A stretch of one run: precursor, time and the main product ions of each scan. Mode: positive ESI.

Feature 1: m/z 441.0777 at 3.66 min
441.079;100%
383.145;19%
405.142;12%
384.146;11%
349.061;8%
406.124;8%
147.041;8%
315.138;8%
400.080;8%
393.103;8%
211.079;7%
154.075;7%
86.095;7%
171.045;7%
182.069;7%
285.026;7%
328.093;7%
372.982;7%
101.057;7%
141.075;7%
353.100;7%
388.115;7%
439.227;7%
155.049;6%
171.077;6%
341.132;6%
261.089;6%
283.084;6%

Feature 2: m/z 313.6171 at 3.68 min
229.092;100%
263.086;55%
238.109;50%
98.974;45%
250.097;42%
215.091;41%
259.110;41%
236.098;39%
149.059;37%
183.120;33%
176.056;32%
227.088;31%
257.039;31%
241.096;29%
132.086;28%
173.099;28%
149.137;28%
188.064;28%
269.890;28%
255.067;27%
275.154;26%
293.119;26%
304.151;26%
197.091;26%
228.111;26%
281.090;26%
235.081;25%
258.096;25%

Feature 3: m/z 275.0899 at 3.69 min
275.091;100%
203.032;11%
202.087;10%
144.081;9%
233.084;8%
217.047;7%
256.224;7%
205.047;7%
221.184;7%
215.066;6%
254.855;6%
231.108;6%
83.053;6%
191.111;6%
235.106;6%
263.008;6%
214.120;5%
259.057;5%
176.034;5%
234.948;5%
257.081;5%
202.026;5%
273.128;5%
147.042;4%
216.783;4%
161.121;4%
180.057;4%
133.099;4%

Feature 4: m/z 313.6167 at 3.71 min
149.055;100%
259.103;96%
205.087;84%
285.068;81%
250.102;67%
241.088;65%
184.021;63%
302.101;63%
190.065;59%
193.062;59%
295.062;55%
188.148;52%
205.130;52%
213.084;52%
229.099;52%
235.096;49%
271.121;48%
294.911;45%
105.032;44%
121.012;43%
256.116;43%
184.082;41%
263.099;41%
219.107;40%
272.095;40%
299.148;40%
159.112;39%
197.095;39%

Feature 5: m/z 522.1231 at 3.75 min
274.069;100%
522.125;58%
275.073;12%
269.078;9%
256.132;3%
231.049;2%

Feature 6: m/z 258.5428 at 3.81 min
252.950;100%
226.121;83%
217.119;72%
183.068;67%
184.004;60%
215.073;60%
124.977;57%
227.063;55%
229.043;53%
231.075;53%
234.940;53%
219.021;52%
227.133;50%
173.088;48%
205.042;48%
216.945;48%
179.137;47%
214.919;47%
246.083;47%
217.061;45%
158.078;40%
189.057;40%
134.068;38%
140.069;38%
155.102;38%
257.038;38%
170.111;37%
213.088;37%

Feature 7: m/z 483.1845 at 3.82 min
217.121;100%
235.131;83%
127.037;20%
185.095;19%
218.125;18%
259.134;18%
157.100;13%
202.098;13%
236.134;13%
301.143;12%
145.052;8%
429.154;7%
260.135;7%
483.181;6%
465.176;6%
159.027;6%
129.070;6%
142.075;6%
249.056;5%
147.027;5%
175.072;5%
221.112;5%
231.051;4%
189.046;4%
447.155;4%
325.145;4%
186.095;4%
203.105;4%

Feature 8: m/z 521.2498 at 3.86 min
267.061;100%
277.177;65%
274.069;24%
268.064;13%
278.181;9%
275.071;6%
275.164;5%
245.087;4%
161.134;3%
507.495;3%
389.200;3%
227.068;3%
458.144;3%
498.492;3%
243.102;3%
217.086;2%
482.120;2%
519.147;2%
84.012;2%
145.065;2%
209.129;2%
507.191;2%
176.075;2%
378.096;2%
123.003;2%
205.124;2%
289.066;2%
429.150;2%

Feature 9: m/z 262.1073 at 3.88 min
245.079;100%
203.070;40%
246.083;8%
187.039;6%
229.085;5%
212.049;5%
204.072;5%
227.069;5%
230.054;4%
231.067;4%
176.045;3%
189.053;3%
230.094;2%
185.061;2%
214.066;2%
215.071;2%
131.051;2%
201.061;2%
175.075;2%

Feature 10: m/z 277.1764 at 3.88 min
277.177;100%
243.100;18%
234.948;7%
189.050;6%
252.964;6%
235.955;6%
182.070;5%
226.064;4%
219.177;4%
241.087;4%
210.068;4%
257.966;4%
173.104;3%
240.047;3%
116.930;3%
221.044;3%
217.167;3%
245.076;3%
257.163;3%
244.101;2%
173.059;2%
149.024;2%
195.914;2%
202.065;2%
215.092;2%
235.165;2%
259.102;2%
201.040;2%

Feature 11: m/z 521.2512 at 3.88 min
277.176;100%
267.062;84%
274.068;42%
268.066;13%
245.081;11%
275.072;11%
189.053;11%
278.182;10%
203.072;10%
231.095;9%
177.053;9%
281.075;9%
243.105;8%
279.189;8%
402.149;7%
519.132;7%
127.034;6%
479.222;6%
269.069;6%
492.174;6%
207.063;6%
277.139;6%
518.159;6%
201.769;6%
224.108;6%
259.099;6%
219.066;5%
261.114;5%

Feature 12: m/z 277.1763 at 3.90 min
277.177;100%
243.102;70%
189.051;25%
234.949;11%
252.960;9%
201.053;8%
221.045;7%
175.036;7%
187.037;6%
244.105;5%
173.060;5%
155.084;5%
157.065;5%
242.791;4%
145.157;3%
182.072;3%
233.105;3%
236.942;3%
242.985;3%
131.048;3%
180.047;3%
190.058;3%
275.156;3%
173.105;3%
245.112;3%
97.061;3%
134.061;3%
170.079;3%

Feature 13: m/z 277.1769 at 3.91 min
277.176;100%
243.100;54%
244.104;11%
189.052;10%
201.055;6%
241.100;4%
234.955;3%
221.043;3%
173.107;3%
182.069;3%
175.035;3%
243.049;3%
131.049;3%
187.039;3%
131.035;2%
216.972;2%
257.967;2%
202.054;2%
231.082;2%
203.066;2%
133.068;2%
201.163;2%
128.047;2%
158.050;2%
242.098;2%
201.130;2%
105.035;1%
217.943;1%

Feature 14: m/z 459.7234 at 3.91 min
459.724;100%
445.730;5%
446.230;3%
353.667;3%
410.213;2%
318.148;1%
354.165;1%
182.048;1%
304.131;1%
272.142;1%
396.195;1%
315.673;1%
305.134;1%
281.134;1%
360.676;1%
313.161;1%
266.128;1%
397.705;1%
451.218;1%
417.222;1%
446.732;1%
280.141;1%
135.049;1%
175.074;1%
243.096;1%
289.079;1%
332.142;1%
410.473;1%

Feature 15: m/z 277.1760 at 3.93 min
277.176;100%
243.102;16%
261.110;8%
173.106;5%
189.053;4%
244.101;3%
234.951;3%
259.170;2%
174.109;2%
275.172;2%
206.053;2%
190.057;1%
203.069;1%
117.072;1%
273.233;1%
139.108;1%
214.035;1%
191.181;1%
263.112;1%
214.104;1%
219.133;1%
172.104;1%
201.053;1%
236.047;1%
158.059;1%
160.978;1%
175.036;1%
203.029;1%

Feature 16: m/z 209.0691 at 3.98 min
209.069;100%
131.047;81%
97.990;76%
116.003;60%
186.965;60%
201.046;57%
144.097;46%
97.974;42%
125.987;42%
162.015;41%
200.048;41%
130.067;39%
156.977;37%
145.052;36%
160.018;36%
177.040;36%
116.146;35%
134.009;35%
145.099;35%
84.958;34%
139.026;34%
187.029;33%
155.062;31%
162.001;31%
204.174;31%
145.073;30%
185.048;29%
186.052;29%

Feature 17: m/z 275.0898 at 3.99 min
205.050;100%
275.091;92%
257.080;43%
214.061;19%
242.056;16%
202.083;11%
234.952;11%
177.055;9%
233.076;9%
229.085;8%
199.070;8%
243.066;7%
257.132;7%
143.057;5%
257.964;5%
152.949;5%
258.083;5%
200.051;4%
173.110;4%
207.060;4%
229.045;4%
243.107;4%
170.074;4%
257.006;4%
99.984;4%
230.076;4%
132.048;4%
179.058;4%

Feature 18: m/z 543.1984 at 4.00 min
540.184;100%
283.093;48%
541.186;40%
317.081;15%
283.145;14%
301.101;9%
284.099;9%
281.084;7%
498.499;6%
482.119;6%
541.125;5%
221.075;4%
438.108;4%
282.111;4%
207.110;4%
390.127;4%
247.090;4%
318.092;4%
133.100;4%
199.149;4%
253.181;3%
296.124;3%
366.157;3%
320.191;3%
175.036;3%
473.174;3%
483.140;3%
277.172;3%

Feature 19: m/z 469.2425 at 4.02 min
203.180;100%
147.114;28%
204.181;15%
467.258;13%
469.244;13%
161.134;11%
304.175;9%
119.085;7%
227.071;7%
229.086;7%
234.108;7%
205.051;7%
159.118;7%
343.157;7%
123.116;6%
451.235;6%
337.105;6%
109.106;6%
176.077;6%
219.183;6%
254.093;6%
262.093;6%
395.768;6%
259.115;6%
133.098;5%
200.121;5%
466.281;5%
145.047;5%

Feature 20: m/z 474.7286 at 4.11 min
474.730;100%
465.723;7%
466.222;7%
460.728;6%
147.041;4%
466.748;3%
203.175;3%
265.111;3%
445.718;3%
414.167;3%
452.224;3%
354.659;3%
233.124;2%
389.159;2%
459.727;2%
219.178;2%
295.045;2%
341.175;2%
399.875;2%
354.071;2%
263.067;2%
416.156;2%
282.266;2%
427.403;2%
187.116;2%
393.253;2%
197.093;2%
213.090;2%

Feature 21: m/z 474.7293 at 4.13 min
474.727;100%
465.725;13%
460.726;6%
459.728;5%
466.230;5%
467.735;4%
411.202;3%
291.127;3%
395.185;3%
91.051;3%
381.685;3%
167.068;3%
343.154;3%
222.090;2%
315.106;2%
254.112;2%
334.141;2%
452.234;2%
460.215;2%
243.102;2%
454.191;2%
249.099;2%
290.110;2%
357.147;2%
410.652;2%
219.172;2%
271.070;2%
159.114;2%

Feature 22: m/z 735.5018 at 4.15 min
379.244;100%
277.176;20%
380.246;19%
735.501;5%
278.179;5%
381.249;3%

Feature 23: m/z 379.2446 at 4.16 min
379.244;100%
277.175;34%
278.180;7%
377.225;2%
295.178;2%
359.144;1%
127.984;1%
142.939;1%
275.156;1%
279.186;1%
182.045;1%
270.039;1%
280.170;1%
326.378;1%
289.101;1%
159.087;1%
326.209;1%
314.146;1%
358.870;1%
377.166;1%
325.019;1%
145.096;1%
317.210;1%
249.054;1%
275.121;1%
95.009;1%
211.014;1%
279.790;1%

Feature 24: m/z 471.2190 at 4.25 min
471.220;100%
227.087;12%
267.117;7%
245.138;6%
469.261;3%
268.119;2%
187.096;2%
413.173;2%
228.089;1%
246.140;1%
188.098;1%
203.071;1%
414.177;1%
267.081;1%
159.113;1%
349.177;1%
425.201;1%
227.031;1%
203.177;1%
129.054;1%
399.100;1%
128.085;1%
169.064;1%
103.074;1%

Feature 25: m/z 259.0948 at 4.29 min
189.053;100%
259.097;63%
207.113;34%
219.171;33%
195.052;24%
159.033;21%
218.070;21%
131.048;18%
234.940;15%
229.044;15%
177.041;14%
201.158;13%
227.069;12%
252.940;12%
217.083;11%
161.130;10%
190.062;10%
202.167;10%
133.099;9%
200.059;8%
244.072;8%
203.071;7%
216.117;7%
229.094;6%
213.043;5%
84.874;5%
165.130;5%
210.069;5%

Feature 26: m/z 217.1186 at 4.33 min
217.119;100%
201.169;5%
175.109;5%
193.048;4%
189.129;4%
204.156;3%
122.079;3%
182.056;3%
120.082;3%
151.931;2%
215.146;2%
119.083;2%
129.071;2%
169.017;2%
194.019;2%
136.991;2%
159.122;2%
202.132;2%
147.119;2%
176.055;1%

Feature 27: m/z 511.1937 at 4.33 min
511.193;100%
471.203;25%
275.159;9%
509.232;7%
453.194;5%
467.205;4%
187.074;4%
472.211;4%
365.170;3%
293.188;3%
195.081;3%
259.102;3%
159.079;3%
131.082;3%
473.218;3%
241.083;3%
347.170;3%
509.191;2%
133.098;2%
508.188;2%
117.074;2%
209.098;2%
193.054;2%
285.073;2%
211.077;2%
396.163;2%
215.074;2%
261.122;2%

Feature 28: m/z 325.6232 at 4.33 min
291.096;100%
282.093;23%
238.084;22%
260.102;22%
251.092;19%
220.095;19%
243.075;18%
269.099;17%
283.113;17%
321.179;16%
303.109;15%
272.105;15%
225.082;15%
233.087;14%
213.061;12%
165.057;12%
237.090;12%
273.085;12%
219.083;11%
236.085;10%
303.234;10%
128.983;10%
223.109;10%
228.090;10%
159.078;10%
264.084;10%
225.744;9%
234.075;9%

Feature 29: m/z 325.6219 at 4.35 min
291.097;100%
303.105;31%
292.115;25%
251.094;22%
260.096;21%
243.085;20%
238.103;20%
121.029;20%
243.062;20%
261.079;19%
297.128;18%
187.017;17%
241.039;17%
285.107;17%
95.011;15%
143.084;15%
218.068;15%
225.078;15%
267.187;15%
251.070;15%
156.052;14%
251.300;14%
243.132;14%
221.073;13%
233.978;13%
240.071;13%
209.103;13%
249.043;13%

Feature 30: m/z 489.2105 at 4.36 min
489.213;100%
443.202;28%
161.057;26%
453.187;10%
211.110;9%
175.074;9%
95.010;9%
471.196;9%
337.178;8%
425.189;8%
133.045;8%
444.208;8%
487.243;8%
265.119;7%
215.107;7%
259.096;7%
287.097;7%
135.117;7%
427.210;7%
235.111;7%
430.183;6%
169.102;6%
316.162;6%
411.186;6%
199.112;6%
245.129;6%
339.192;6%
223.117;6%

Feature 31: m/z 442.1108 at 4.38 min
442.113;100%
340.120;14%
396.108;10%
380.107;9%
424.098;7%
311.070;6%
284.054;6%
412.070;5%
310.073;5%
381.105;4%
291.089;4%
254.084;4%
306.113;4%
325.089;4%
296.047;4%
324.050;4%
322.068;4%
264.056;3%
350.106;3%
126.975;3%
341.123;3%
225.119;3%
289.102;3%
350.060;3%
243.051;3%
411.118;3%
422.217;3%
153.052;3%

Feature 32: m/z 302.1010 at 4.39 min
302.101;100%
287.074;22%
241.073;14%
237.184;10%
269.067;9%
226.048;8%
219.174;6%
161.132;4%
201.161;4%
212.071;4%
272.043;3%
175.150;3%
237.158;3%
279.185;3%
282.237;3%
227.056;3%
288.076;3%
119.089;2%
145.102;2%
192.074;2%
219.049;2%
140.076;2%
242.075;2%
270.077;2%
278.001;2%
254.961;2%
281.123;2%
300.177;2%

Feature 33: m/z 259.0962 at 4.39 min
259.095;100%
189.055;20%
229.049;17%
252.949;12%
217.046;10%
202.017;9%
203.069;8%
205.048;8%
227.068;7%
206.108;7%
244.066;7%
200.050;6%
228.070;6%
199.075;6%
120.089;6%
208.087;6%
159.078;5%
235.938;5%
147.035;5%
158.060;5%
172.965;5%
206.043;5%
119.046;5%
214.072;5%
234.935;5%
139.112;5%
191.061;5%
205.214;5%

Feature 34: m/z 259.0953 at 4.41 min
259.092;100%
189.055;21%
229.051;14%
252.947;13%
201.052;12%
217.048;12%
234.936;10%
229.088;8%
193.049;7%
203.030;7%
230.048;7%
231.065;7%
217.025;6%
243.100;6%
202.021;6%
161.133;6%
248.138;6%
148.986;5%
162.027;5%
248.935;5%
243.084;5%
176.898;5%
177.047;5%
227.064;5%
159.018;5%
198.068;5%
200.929;5%
171.082;5%

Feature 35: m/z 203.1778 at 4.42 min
203.181;100%
109.099;17%
95.080;13%
147.114;11%
105.070;10%
148.122;10%
148.078;9%
189.077;9%
175.030;8%
81.070;8%
169.069;7%
176.113;6%
153.021;6%
120.088;5%
175.152;5%
133.105;5%
146.032;5%
149.129;4%
188.158;3%

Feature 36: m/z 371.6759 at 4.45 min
371.675;100%
349.669;12%
327.650;7%
350.163;5%
362.672;5%
207.062;4%
326.658;4%
303.072;3%
154.060;3%
268.108;3%
318.662;2%
186.078;2%
299.130;2%
363.174;2%
304.100;2%
244.098;2%
159.114;2%
313.658;2%
270.121;2%
370.111;2%
186.054;2%
219.068;2%
340.662;2%
217.157;2%
219.017;2%
341.152;2%
245.178;2%
242.047;2%

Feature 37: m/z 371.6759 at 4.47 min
371.674;100%
349.664;11%
194.069;6%
340.654;6%
327.652;5%
362.673;5%
226.103;5%
234.109;4%
350.138;4%
145.102;4%
159.115;4%
248.097;4%
341.657;4%
157.105;3%
304.086;3%
249.128;3%
279.095;3%
208.112;3%
199.074;3%
235.107;3%
120.078;3%
167.073;3%
363.685;3%
198.130;3%
243.096;3%
329.655;3%
355.217;3%
153.100;3%

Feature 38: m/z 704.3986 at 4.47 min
704.400;100%
686.383;34%
221.123;22%
306.145;16%
676.406;12%
249.122;11%
591.311;10%
687.397;10%
520.274;9%
185.089;8%
254.151;8%
284.195;7%
478.220;7%
207.062;7%
668.395;7%
355.230;7%
288.132;7%
318.185;7%
592.320;7%
541.147;7%
120.079;7%
305.165;6%
325.190;6%
213.090;6%
408.228;6%
529.288;6%
555.285;6%
573.298;6%

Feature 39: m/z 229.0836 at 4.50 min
229.086;100%
187.072;29%
214.058;15%
156.097;13%
175.036;13%
131.046;10%
175.016;10%
165.131;9%
187.044;9%
173.055;8%
213.151;8%
111.040;8%
149.070;7%
176.970;7%
194.219;7%
159.022;7%
186.063;7%
159.038;6%
172.066;6%
189.056;6%
95.085;6%
185.054;6%
215.066;6%
227.060;6%
211.099;5%
221.185;5%
225.128;5%
172.024;4%

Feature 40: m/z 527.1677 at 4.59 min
283.093;100%
267.063;90%
285.072;35%
301.105;33%
284.097;19%
281.080;8%
268.061;8%
283.051;7%
282.078;5%
302.104;4%
207.061;4%
302.073;4%
471.227;4%
324.115;4%
189.048;4%
308.100;4%
137.091;3%
269.079;3%
411.229;3%
453.153;3%
147.117;3%
262.109;3%
219.171;3%
498.488;3%
245.085;3%
369.162;3%
405.179;3%
427.206;3%

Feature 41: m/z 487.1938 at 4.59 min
427.175;100%
245.082;86%
487.190;73%
469.192;64%
383.186;43%
365.175;42%
261.179;41%
337.189;34%
441.202;33%
485.325;30%
95.046;29%
227.092;28%
471.202;28%
485.269;27%
199.110;25%
470.185;23%
225.080;22%
235.111;22%
203.173;21%
485.244;21%
243.059;21%
161.063;21%
191.082;21%
425.199;20%
173.056;19%
451.184;19%
262.186;19%
309.139;19%

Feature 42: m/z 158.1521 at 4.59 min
158.154;100%
125.003;19%
142.982;14%
136.066;12%
106.990;10%
118.981;9%
146.970;7%
147.117;7%
148.084;6%
102.089;5%
116.060;5%

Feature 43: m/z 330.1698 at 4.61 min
228.101;100%
174.054;35%
246.109;22%
229.102;10%
186.091;8%
186.056;5%
149.056;5%
217.087;4%
178.060;4%
261.192;4%
162.056;4%
298.118;4%
259.122;4%
228.062;3%
187.059;3%
188.076;3%
273.849;3%
114.967;3%
228.027;3%
211.102;3%
300.088;3%
210.090;3%
230.105;3%
111.078;3%
198.050;3%
252.113;3%
182.095;3%
272.096;3%

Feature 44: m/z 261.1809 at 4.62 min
261.181;100%
189.054;6%
203.176;4%
259.096;3%
203.064;2%
147.113;2%
190.065;2%
134.107;2%
154.930;2%
85.014;2%
209.115;2%
245.119;2%
117.066;2%
121.098;2%
243.107;1%
254.950;1%
176.116;1%
216.034;1%
218.926;1%
191.067;1%
231.062;1%
137.100;1%
147.045;1%
162.061;1%
173.054;1%
157.063;1%
202.121;1%
225.053;1%

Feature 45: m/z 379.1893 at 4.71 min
159.007;100%
379.191;25%
95.010;8%
160.010;4%
160.998;3%

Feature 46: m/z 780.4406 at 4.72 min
780.439;100%
284.137;27%
256.143;22%
397.221;20%
667.359;8%
398.223;6%
510.306;6%
200.101;5%
257.147;5%
285.137;4%
159.089;4%
596.312;4%
125.070;4%
301.162;4%
468.262;4%
525.276;3%
526.274;3%
668.360;3%
639.358;3%
709.401;3%
355.175;3%
412.202;3%
339.200;3%
581.339;2%
554.275;2%
369.231;2%
297.155;2%
155.081;2%

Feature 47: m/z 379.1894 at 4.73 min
159.007;100%
379.190;31%
95.009;10%
160.008;4%
161.004;3%

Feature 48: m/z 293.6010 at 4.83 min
282.094;100%
282.067;25%
133.102;21%
232.180;18%
215.085;17%
175.036;14%
108.996;13%
198.081;13%
248.061;13%
229.101;12%
206.070;12%
273.095;11%
246.080;11%
291.100;11%
263.098;11%
255.076;10%
216.072;10%
285.218;10%
110.996;9%
173.129;9%
182.102;9%
239.144;9%
260.098;9%
261.104;9%
282.141;9%
290.119;9%
136.028;9%
191.103;9%

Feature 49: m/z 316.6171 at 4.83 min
282.093;100%
294.103;22%
273.086;11%
291.096;10%
215.082;5%
149.061;4%
285.099;4%
305.103;4%
135.114;4%
206.091;4%
237.072;3%
121.101;3%
161.059;3%
81.034;3%
303.109;3%
198.079;3%
229.032;3%
251.093;3%
238.083;3%
187.066;3%
246.077;3%
243.053;3%
247.105;3%
283.089;3%
219.070;3%
225.075;3%
95.010;2%
231.033;2%

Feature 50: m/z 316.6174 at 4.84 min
282.094;100%
294.105;16%
268.097;9%
305.108;8%
273.090;7%
149.058;6%
216.072;6%
291.102;5%
214.094;3%
215.087;3%
171.080;3%
292.119;3%
220.094;3%
199.073;3%
296.100;3%
200.072;3%
214.073;2%
282.042;2%
246.109;2%
261.092;2%
176.109;2%
197.095;2%
243.078;2%
277.140;2%
242.091;2%
282.303;2%
181.099;2%
306.118;2%

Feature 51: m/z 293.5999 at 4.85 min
282.092;100%
282.062;26%
273.096;22%
291.093;20%
268.101;15%
242.085;15%
253.025;14%
260.096;13%
153.052;12%
173.091;12%
191.073;12%
81.039;11%
256.194;11%
118.894;11%
284.795;11%
93.072;10%
169.099;10%
243.076;10%
264.272;10%
209.118;9%
239.051;9%
284.753;9%
137.131;9%
162.024;9%
170.022;9%
197.067;9%
215.071;9%
249.065;9%

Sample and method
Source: Citrus sinensis
Acquired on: maXis 4G
Preparation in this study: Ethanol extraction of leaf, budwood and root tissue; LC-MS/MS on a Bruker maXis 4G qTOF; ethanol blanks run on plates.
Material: Budwood
Setting: orchard grove
Disease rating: 3
Health: Sick
Genotype: rootstock Sour Orange
Extract: ethanol
Strain: Parson Brown scion
Dataset: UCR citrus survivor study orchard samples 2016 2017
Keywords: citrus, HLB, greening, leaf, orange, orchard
